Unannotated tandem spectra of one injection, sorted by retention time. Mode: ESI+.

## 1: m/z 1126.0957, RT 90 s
<m_z>105.0382 171.0812 172.1022 188.0477 189.0516 205.0765 206.0805 207.0857 227.0566 579.2458 657.2046 916.2557 922.0004 1013.1563</m_z>
<intensity>134 110 90 277 94 1000 164 129 95 101 104 94 156 110</intensity>

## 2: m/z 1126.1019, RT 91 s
<m_z>73.9318 133.0670 159.0666 188.0446 188.0862 189.0486 190.0518 205.0740 346.0938 670.0638 691.3069 874.0605 877.9143 922.0034</m_z>
<intensity>119 125 115 434 134 255 128 1000 104 109 108 117 115 172</intensity>

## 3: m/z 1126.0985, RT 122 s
<m_z>113.0629 188.0490 195.2119 205.0745 206.0805 207.0818 227.0627 245.0385 320.1157 569.0524 583.3391 688.2055 896.1313 943.9611</m_z>
<intensity>139 210 127 1000 249 125 127 115 135 123 131 125 127 115</intensity>

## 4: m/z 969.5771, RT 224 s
<m_z>227.1586 316.1821 324.2114 326.1624 366.2011 547.2831 548.2863 591.3768 738.4484 743.4038 744.4088 852.4999 966.5052 969.5748</m_z>
<intensity>166 170 236 163 160 1000 390 164 160 621 203 170 191 523</intensity>

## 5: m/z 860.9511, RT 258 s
<m_z>217.0968 267.1195 342.2177 364.1331 381.1657 476.2403 477.2306 494.2534 495.2570 614.3272 670.3634 755.4128 777.9059 778.4167</m_z>
<intensity>463 710 260 328 1000 328 290 860 282 313 605 341 277 540</intensity>

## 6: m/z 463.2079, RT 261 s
<m_z>117.0450 118.0323 127.0593 134.9707 196.0927 196.1269 205.1011 250.1659 252.1207 266.2652 267.0735 286.0080 405.1242 423.0196</m_z>
<intensity>182 152 168 166 414 163 159 225 1000 143 149 145 149 149</intensity>

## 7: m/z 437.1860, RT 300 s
<m_z>84.0408 108.0474 108.0660 110.0409 111.0109 120.0515 210.0943 214.1889 227.0541 259.0752 260.0861 272.1402 303.1076 437.1848</m_z>
<intensity>33 35 39 37 35 34 33 33 33 48 34 32 145 1000</intensity>

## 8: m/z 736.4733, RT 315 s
<m_z>86.0580 172.9565 177.0649 184.0496 185.0514 322.2632 423.2737 425.3086 437.1853 438.1910 439.1939 454.1569 483.2477 732.5452</m_z>
<intensity>51 75 50 735 162 97 48 65 1000 299 103 56 59 71</intensity>

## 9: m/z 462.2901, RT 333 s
<m_z>81.0361 136.9032 145.9716 154.9782 228.9631 302.1564 308.2761 339.2777 401.2329 402.2425 418.2269 419.2440 420.2484 435.1992</m_z>
<intensity>94 89 145 104 96 97 158 338 214 115 92 1000 225 97</intensity>

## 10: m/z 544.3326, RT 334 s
<m_z>104.0724 109.0687 121.0718 124.9671 146.9557 184.0492 207.9765 240.0814 339.2772 340.2805 459.2407 485.2573 486.2572 544.3253</m_z>
<intensity>112 125 101 118 356 233 133 133 1000 185 229 370 236 321</intensity>

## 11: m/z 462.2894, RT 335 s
<m_z>109.0688 135.0867 154.9821 174.9252 176.9688 308.2763 339.2709 340.2779 399.2154 400.2139 417.2303 418.2344 419.2452 460.2776</m_z>
<intensity>145 149 181 141 518 173 425 149 157 155 941 466 1000 175</intensity>

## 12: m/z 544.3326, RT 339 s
<m_z>83.0485 86.0579 104.0727 146.9524 177.1097 184.0507 227.0898 313.2632 339.2770 340.2886 485.2567 486.2615 487.2618 544.3385</m_z>
<intensity>81 139 442 421 82 173 80 118 305 101 1000 317 84 106</intensity>

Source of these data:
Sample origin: Homo sapiens
Acquired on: maXis
Preparation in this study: Sputum thawed, extracted with ethyl acetate/methanol or ethanol, diluted in methanol with ampicillin standard; UPLC Kinetex C18 column, 0.1% formic acid water/acetonitrile gradient, Bruker maXis impact qTOF.
Method: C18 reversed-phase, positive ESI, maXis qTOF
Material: sputum
Dataset: Cross Sectional CF Sputum Samples
